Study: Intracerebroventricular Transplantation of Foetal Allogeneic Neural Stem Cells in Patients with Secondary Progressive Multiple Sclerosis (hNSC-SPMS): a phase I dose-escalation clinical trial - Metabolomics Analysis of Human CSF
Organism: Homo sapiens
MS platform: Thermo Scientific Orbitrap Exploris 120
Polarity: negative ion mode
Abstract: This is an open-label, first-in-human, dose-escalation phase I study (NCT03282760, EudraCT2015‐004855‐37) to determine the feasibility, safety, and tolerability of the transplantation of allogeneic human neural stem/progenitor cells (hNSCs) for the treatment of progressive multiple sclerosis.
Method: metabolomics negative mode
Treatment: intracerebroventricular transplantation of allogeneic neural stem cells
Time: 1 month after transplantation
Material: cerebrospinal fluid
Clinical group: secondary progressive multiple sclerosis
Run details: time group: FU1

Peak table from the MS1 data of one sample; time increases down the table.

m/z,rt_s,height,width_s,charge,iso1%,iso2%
116.973,94,1.1e5,15,-,-,-
96.960,96,1.5e5,20,-,-,-
144.999,99,1.6e5,6,-,-,-
98.025,99,1.4e5,6,-,-,-
84.991,101,1.0e5,10,-,-,-
98.025,102,1.3e5,2,-,-,-
160.977,103,6.9e4,26,-,-,-
173.998,103,6.4e4,36,-,-,-
188.013,104,1.5e5,13,-,-,-
254.997,104,1.9e5,37,-,-,-
158.979,105,3.4e5,14,-,-,-
177.968,105,1.7e5,12,-,-,-
199.007,105,7.8e4,1,-,-,-
172.994,105,1.3e6,11,1,13,16
134.047,105,1.9e5,3,-,-,-
144.999,105,1.5e5,7,-,-,-
121.030,105,1.1e5,9,1,12,-
222.956,105,6.5e4,42,-,-,-
240.982,105,1.3e5,8,-,-,-
174.956,105,1.1e5,6,-,-,-
241.083,105,1.0e5,1,-,-,-
277.060,105,9.0e4,1,-,-,-
109.041,105,8.8e4,4,-,-,-
106.041,105,8.4e4,4,-,-,-
270.975,105,6.3e4,6,-,-,-
247.119,106,1.6e5,1,-,-,-
238.106,106,8.8e4,1,-,-,-
202.987,106,9.1e5,14,1,6,-
234.976,106,5.5e5,48,-,-,-
188.972,106,4.7e5,11,1,5,-
235.974,106,4.1e5,42,-,-,-
177.968,106,1.9e5,5,-,-,-
211.084,106,8.8e4,1,-,-,-
217.003,106,1.0e6,14,-,-,-
271.070,106,2.1e5,1,1,18,-
220.960,106,1.6e5,44,-,-,-
151.043,106,1.1e5,2,1,16,-
130.984,106,8.8e4,34,-,-,-
331.079,106,7.6e4,1,-,-,-
126.905,107,2.4e5,5,-,-,-
236.971,107,2.1e5,46,-,-,-
201.113,107,1.0e5,2,-,-,-
375.166,107,9.6e4,1,-,-,-
85.030,107,2.1e5,1,-,-,-
185.028,107,2.3e5,1,-,-,-
122.025,107,7.1e4,58,-,-,-
261.134,107,2.9e5,1,-,-,-
180.055,107,1.3e5,1,-,-,-
165.837,107,1.2e5,2,-,-,-
163.840,107,1.1e5,2,-,-,-
247.045,107,8.9e4,1,-,-,-
264.035,107,8.8e4,1,-,-,-
157.087,108,4.1e5,2,1,9,-
221.958,108,1.5e5,37,-,-,-
207.012,108,1.5e5,1,-,-,-
171.048,108,1.3e5,2,-,-,-
151.040,108,8.6e4,1,-,-,-
167.020,108,8.1e5,1,-,-,-
178.067,108,3.0e5,1,-,-,-
227.041,108,1.3e5,1,-,-,-
149.010,108,1.2e5,1,-,-,-
168.020,108,8.5e4,1,-,-,-
168.989,108,8.4e5,1,-,-,-
212.979,108,4.3e5,1,-,-,-
169.087,108,1.5e5,2,-,-,-
183.005,108,1.1e5,1,-,-,-
159.103,108,3.5e5,1,-,-,-
185.075,108,2.8e5,1,-,-,-
165.056,108,1.6e5,1,-,-,-
287.150,108,1.6e5,1,-,-,-
124.040,108,1.0e5,18,-,-,-
403.197,108,7.5e4,2,-,-,-
156.067,108,6.7e4,1,-,-,-
221.082,109,1.3e6,1,-,-,-
183.103,109,3.4e5,1,1,15,-
215.129,109,2.6e5,1,-,-,-
192.083,109,2.6e5,1,-,-,-
275.150,109,8.7e4,1,-,-,-
214.145,109,5.2e5,1,-,-,-
227.129,109,1.6e5,4,-,-,-
205.072,109,1.2e5,1,-,-,-
199.090,109,8.6e4,1,-,-,-
236.096,109,5.8e5,1,-,-,-
417.213,109,2.3e5,1,-,-,-
148.040,109,1.4e5,1,-,-,-
239.129,109,1.2e5,2,-,-,-
257.139,109,1.1e5,2,-,-,-
285.171,109,6.9e4,3,-,-,-
213.023,110,1.3e6,1,-,-,-
225.008,110,9.4e5,1,-,-,-
241.073,110,6.2e5,1,-,-,-
301.166,110,4.8e5,1,-,-,-
278.995,110,3.3e5,1,-,-,-
245.139,110,3.0e5,1,-,-,-
269.139,110,1.1e5,3,-,-,-
253.145,110,8.4e5,1,1,16,-
229.145,110,6.8e5,1,1,12,-
497.167,110,4.6e5,1,1,29,-
249.078,110,4.0e5,1,-,-,-
173.118,110,3.5e5,2,-,-,-
136.040,110,2.5e5,1,-,-,-
149.061,110,2.5e5,1,-,-,-
359.171,110,1.6e5,1,1,24,-
289.166,110,9.3e4,2,-,-,-
153.103,110,8.3e4,1,-,-,-
115.076,110,2.4e5,4,-,-,-
162.046,110,2.4e5,1,-,-,-
180.056,110,2.1e5,1,-,-,-
207.051,110,2.0e5,2,-,-,-
225.113,110,1.7e5,2,-,-,-
225.062,110,1.5e5,2,-,-,-
163.025,110,1.3e5,1,-,-,-
113.024,110,1.1e5,48,-,-,-
215.033,110,1.1e5,2,-,-,-
197.118,110,7.8e4,5,-,-,-
181.087,110,7.5e4,12,-,-,-
199.098,110,6.3e4,7,-,-,-
255.088,110,5.1e5,1,2,29,-
221.067,110,4.7e5,2,-,-,-
241.144,110,1.9e5,2,-,-,-
243.070,110,1.7e5,1,-,-,-
93.001,110,1.4e5,4,-,-,-
219.088,110,1.2e5,1,-,-,-
207.103,110,1.1e5,2,-,-,-
143.071,110,9.7e4,24,-,-,-
321.068,110,7.8e4,4,-,-,-
209.112,110,6.4e4,4,-,-,-
228.161,111,8.7e5,2,1,11,-
431.229,111,4.1e5,2,1,26,-
185.082,111,1.3e5,3,-,-,-
303.145,111,1.2e5,2,-,-,-
122.025,111,7.6e4,2,-,-,-
641.091,111,6.8e4,22,-,-,-
227.041,111,1.3e6,1,-,-,-
213.026,111,1.2e6,1,-,-,-
167.020,111,4.2e5,1,-,-,-
80.917,111,3.3e5,1,-,-,-
175.080,111,2.3e5,4,-,-,-
237.044,111,1.0e5,1,-,-,-
209.082,111,9.3e4,2,-,-,-
94.981,111,7.4e4,11,-,-,-
177.095,111,6.6e4,3,-,-,-
285.134,111,8.8e5,2,1,14,-
339.003,111,4.2e5,4,1,19,11
300.044,111,2.4e5,4,1,16,-
377.022,111,1.9e5,5,-,-,-
87.009,111,1.7e5,37,-,-,-
157.069,111,1.3e5,3,-,-,-
146.966,111,1.0e5,12,-,-,-
119.947,111,7.8e4,16,-,-,-
117.019,111,6.6e4,10,-,-,-
91.022,111,6.5e4,9,-,-,-
99.009,111,6.3e4,35,-,-,-
243.160,111,1.3e6,1,1,14,-
353.032,111,2.9e5,4,1,16,43
225.008,111,2.4e5,1,-,-,-
93.021,111,1.4e5,43,-,-,-
508.122,111,8.7e4,16,-,-,-
242.074,111,8.4e4,5,-,-,-
249.153,112,1.8e5,1,-,-,-
363.060,112,1.8e5,4,-,-,-
211.061,112,1.3e5,1,-,-,-
329.109,112,1.2e5,6,-,-,-
367.032,112,1.2e5,3,-,-,-
278.055,112,1.2e5,6,-,-,-
263.060,112,8.9e4,4,-,-,-
317.047,112,8.6e4,1,-,-,-
175.062,112,3.2e5,1,-,-,-
102.957,112,1.6e5,32,-,-,-
201.113,112,1.3e5,1,-,-,-
375.275,112,1.0e5,7,-,-,-
343.140,112,9.2e4,2,-,-,-
325.148,112,7.7e4,2,-,-,-
233.103,112,7.4e4,1,-,-,-
185.118,112,8.2e5,1,1,11,-
194.906,112,2.0e5,5,-,-,-
297.134,112,1.2e5,1,-,-,-
223.101,112,6.6e4,4,-,-,-
315.181,112,8.6e5,3,1,21,-
181.036,112,8.3e5,1,-,-,-
149.010,112,1.5e5,1,-,-,-
257.103,112,6.8e4,2,-,-,-
167.071,112,6.6e4,6,-,-,-
286.083,113,8.4e5,6,1,23,-
300.098,113,5.1e5,6,1,24,8
276.054,113,4.0e5,6,-,-,-
267.073,113,3.8e5,5,-,-,-
302.073,113,2.9e5,6,-,-,-
278.051,113,1.7e5,6,-,-,-
279.048,113,1.1e5,6,-,-,-
321.081,113,1.1e5,5,-,-,-
267.160,113,8.6e4,3,-,-,-
221.067,113,7.2e5,5,1,9,8
117.929,113,5.1e5,6,-,-,-
443.141,113,4.7e5,6,1,22,20
281.088,113,9.8e4,6,-,-,-
297.065,113,8.3e4,8,-,-,-
343.125,113,7.7e4,4,-,-,-
122.025,113,6.9e4,2,-,-,-
317.161,113,6.5e4,5,-,-,-
